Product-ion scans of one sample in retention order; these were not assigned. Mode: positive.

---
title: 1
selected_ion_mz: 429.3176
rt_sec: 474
mz: [311.2962, 312.3023, 343.2274, 427.2099, 429.3213]
rel_int: [10.3, 4.9, 3.5, 5.4, 100.0]

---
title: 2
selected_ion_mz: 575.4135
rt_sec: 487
mz: [80.9495, 137.0588, 343.2256, 371.1633, 575.4128]
rel_int: [6.5, 4.1, 4.0, 4.6, 100.0]

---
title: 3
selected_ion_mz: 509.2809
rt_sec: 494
mz: [453.2177, 509.2791]
rel_int: [8.9, 100.0]

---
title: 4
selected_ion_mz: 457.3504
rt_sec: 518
mz: [123.0422, 457.3497]
rel_int: [3.5, 100.0]

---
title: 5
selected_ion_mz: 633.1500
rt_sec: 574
mz: [73.0463, 123.0389, 223.0646, 225.0598, 281.0529, 285.0091, 286.0089, 287.0035, 299.0627, 300.0649, 301.0581, 355.0732, 356.0761, 357.0649, 359.0305, 373.0981, 631.4441, 633.1485]
rel_int: [2.2, 2.0, 4.5, 3.9, 2.1, 3.0, 2.7, 2.3, 3.1, 2.3, 3.9, 3.3, 2.9, 8.8, 5.6, 2.3, 2.5, 100.0]

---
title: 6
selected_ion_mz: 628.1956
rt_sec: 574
mz: [73.0479, 223.0641, 225.0412, 266.9989, 281.0525, 285.0105, 286.0095, 297.0812, 299.0634, 300.0601, 355.0700, 356.0684, 357.0664, 359.0274, 360.0285, 371.1028, 372.1032, 429.0997]
rel_int: [10.0, 54.1, 17.4, 17.8, 15.7, 37.8, 10.3, 8.3, 33.5, 7.8, 100.0, 30.1, 15.5, 24.0, 8.3, 15.7, 8.4, 9.2]

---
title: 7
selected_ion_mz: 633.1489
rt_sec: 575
mz: [123.0424, 184.8911, 193.0835, 223.0646, 283.2637, 285.0101, 287.0089, 313.1338, 329.1493, 355.0701, 356.0689, 357.0681, 633.1503]
rel_int: [5.3, 5.2, 3.2, 7.8, 3.0, 3.5, 4.0, 3.0, 2.9, 4.7, 8.1, 9.9, 100.0]

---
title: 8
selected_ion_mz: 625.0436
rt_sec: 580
mz: [393.9715, 455.9885, 475.9945, 477.9901, 540.0063, 558.0169, 622.0282, 623.0315]
rel_int: [2.6, 2.4, 2.7, 4.4, 12.6, 4.0, 100.0, 17.4]

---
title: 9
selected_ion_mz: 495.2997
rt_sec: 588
mz: [123.0413, 175.0351, 193.0824, 322.1637, 335.1404, 493.2496, 493.3141, 495.2982]
rel_int: [7.8, 4.1, 3.9, 3.8, 3.6, 4.4, 12.5, 100.0]

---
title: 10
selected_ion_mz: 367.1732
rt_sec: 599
mz: [123.0422, 179.0656, 184.8862, 195.0992, 209.0779, 293.1391, 365.1522]
rel_int: [72.0, 73.3, 73.3, 100.0, 58.0, 72.0, 50.7]

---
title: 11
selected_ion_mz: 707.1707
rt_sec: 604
mz: [123.0415, 223.0645, 224.0646, 225.0432, 227.0394, 281.0503, 285.0115, 299.0635, 301.0602, 343.0162, 355.0721, 356.0749, 357.0707, 359.0355, 361.0262, 431.0902, 705.5235, 707.1680]
rel_int: [1.8, 3.3, 2.4, 1.8, 2.3, 2.0, 2.0, 2.2, 2.2, 1.7, 5.8, 3.9, 6.0, 1.8, 3.0, 1.8, 1.7, 100.0]

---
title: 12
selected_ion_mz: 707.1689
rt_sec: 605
mz: [73.0478, 223.0636, 224.0639, 281.0510, 283.0526, 287.0127, 299.0628, 300.0638, 301.0635, 355.0701, 356.0746, 357.0718, 358.0663, 359.0283, 360.0335, 361.0268, 431.0923, 707.1677]
rel_int: [1.9, 3.0, 1.8, 2.0, 2.2, 1.8, 2.9, 3.0, 2.0, 6.7, 3.3, 6.1, 2.0, 2.6, 1.7, 4.2, 2.3, 100.0]

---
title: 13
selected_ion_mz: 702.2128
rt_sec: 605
mz: [149.0449, 223.0640, 224.0638, 225.0433, 266.9999, 281.0537, 285.0066, 297.0811, 299.0620, 301.0592, 341.0201, 355.0689, 356.0733, 357.0691, 359.0280, 360.0332, 371.1059, 429.0906]
rel_int: [8.7, 34.2, 8.9, 13.2, 12.1, 11.7, 15.5, 13.9, 37.0, 11.6, 16.0, 100.0, 35.6, 18.8, 48.2, 11.6, 27.1, 19.0]

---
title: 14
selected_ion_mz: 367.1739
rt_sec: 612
mz: [80.9476, 82.9447, 123.0399, 181.0801, 223.0956, 268.9789, 284.2939, 285.3012, 365.2285]
rel_int: [30.6, 34.8, 49.0, 30.3, 31.0, 26.8, 100.0, 37.4, 24.8]

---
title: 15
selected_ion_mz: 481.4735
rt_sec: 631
mz: [123.0421, 137.0583, 181.0850, 193.0845, 195.0978, 197.0788, 198.1863, 225.2336, 226.2184, 227.2188, 237.1111, 243.2448, 281.2941, 282.2795, 283.2816, 299.3049, 310.3065, 481.4703]
rel_int: [4.0, 4.3, 4.3, 5.6, 4.0, 6.5, 7.3, 10.0, 100.0, 11.7, 4.7, 14.0, 14.9, 78.9, 14.4, 8.5, 8.3, 4.0]

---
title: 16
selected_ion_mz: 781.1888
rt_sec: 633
mz: [123.0417, 223.0620, 224.0646, 284.8134, 285.0080, 299.0630, 300.0629, 301.0580, 342.0189, 355.0710, 356.0694, 357.0694, 359.0253, 361.0289, 373.1049, 429.0891, 431.0847, 781.1871]
rel_int: [4.6, 4.5, 3.4, 3.0, 3.5, 5.6, 5.2, 3.0, 3.1, 15.1, 7.0, 9.9, 2.7, 4.6, 3.8, 2.7, 4.7, 100.0]

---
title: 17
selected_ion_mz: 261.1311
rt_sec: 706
mz: [121.0659, 147.0848, 189.0886, 202.8726, 259.1170, 261.1306]
rel_int: [5.2, 6.5, 5.2, 5.1, 11.5, 100.0]

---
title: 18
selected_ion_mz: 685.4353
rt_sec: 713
mz: [685.4352]
rel_int: [100.0]

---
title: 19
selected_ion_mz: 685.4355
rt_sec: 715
mz: [685.4352]
rel_int: [100.0]

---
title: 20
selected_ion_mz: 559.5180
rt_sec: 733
mz: [123.0412, 137.0563, 179.0679, 193.0833, 197.0797, 209.0785, 221.1157, 223.0936, 237.1100, 237.1460, 251.1280, 253.1018, 253.1404, 311.1454, 557.3099, 557.4316, 557.4957, 559.5178]
rel_int: [9.1, 3.5, 3.4, 2.7, 4.6, 5.8, 3.6, 2.8, 4.0, 2.4, 3.3, 3.8, 2.6, 2.9, 2.9, 5.0, 3.6, 100.0]

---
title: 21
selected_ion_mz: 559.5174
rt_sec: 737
mz: [123.0426, 132.9884, 181.0821, 195.0987, 197.0784, 209.0767, 215.0684, 223.0958, 253.1069, 255.1180, 311.1472, 323.1519, 427.2162, 557.2549, 557.3098, 557.4072, 557.4783, 559.5179]
rel_int: [5.0, 2.9, 4.1, 3.5, 5.8, 4.3, 2.8, 4.5, 3.2, 5.5, 2.5, 2.9, 2.9, 2.5, 3.0, 2.7, 4.5, 100.0]

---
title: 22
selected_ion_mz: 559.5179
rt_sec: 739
mz: [123.0425, 132.9864, 135.0046, 137.0565, 179.0992, 181.0832, 193.0818, 235.1274, 255.1241, 283.1178, 293.1768, 295.1532, 309.1386, 323.1409, 557.2842, 557.3272, 557.4279, 559.5172]
rel_int: [5.1, 4.0, 3.7, 4.6, 2.9, 4.1, 3.1, 2.9, 4.3, 3.7, 3.7, 4.5, 3.0, 3.3, 3.7, 2.9, 4.7, 100.0]

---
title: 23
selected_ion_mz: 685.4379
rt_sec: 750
mz: [107.9669, 123.0427, 145.0219, 181.0832, 197.0815, 209.0786, 237.1115, 238.1121, 255.1230, 313.1220, 321.1289, 335.1510, 353.1559, 387.2010, 439.2312, 683.3439, 683.4310, 685.4355]
rel_int: [8.9, 16.9, 7.8, 13.4, 8.9, 7.4, 8.0, 7.7, 12.9, 8.0, 6.8, 7.1, 10.2, 7.1, 8.2, 10.4, 15.0, 100.0]

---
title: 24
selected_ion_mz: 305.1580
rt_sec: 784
mz: [80.9480, 82.9449, 167.9934, 247.0934, 249.1459, 303.1427, 305.1592]
rel_int: [12.4, 6.1, 9.6, 5.5, 5.3, 15.8, 100.0]

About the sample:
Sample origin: Homo sapiens
MS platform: maXis
Preparation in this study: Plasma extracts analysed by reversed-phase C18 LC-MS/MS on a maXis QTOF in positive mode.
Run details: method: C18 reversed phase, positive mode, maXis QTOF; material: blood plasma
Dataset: ONR - Human-Plasma - QTOF
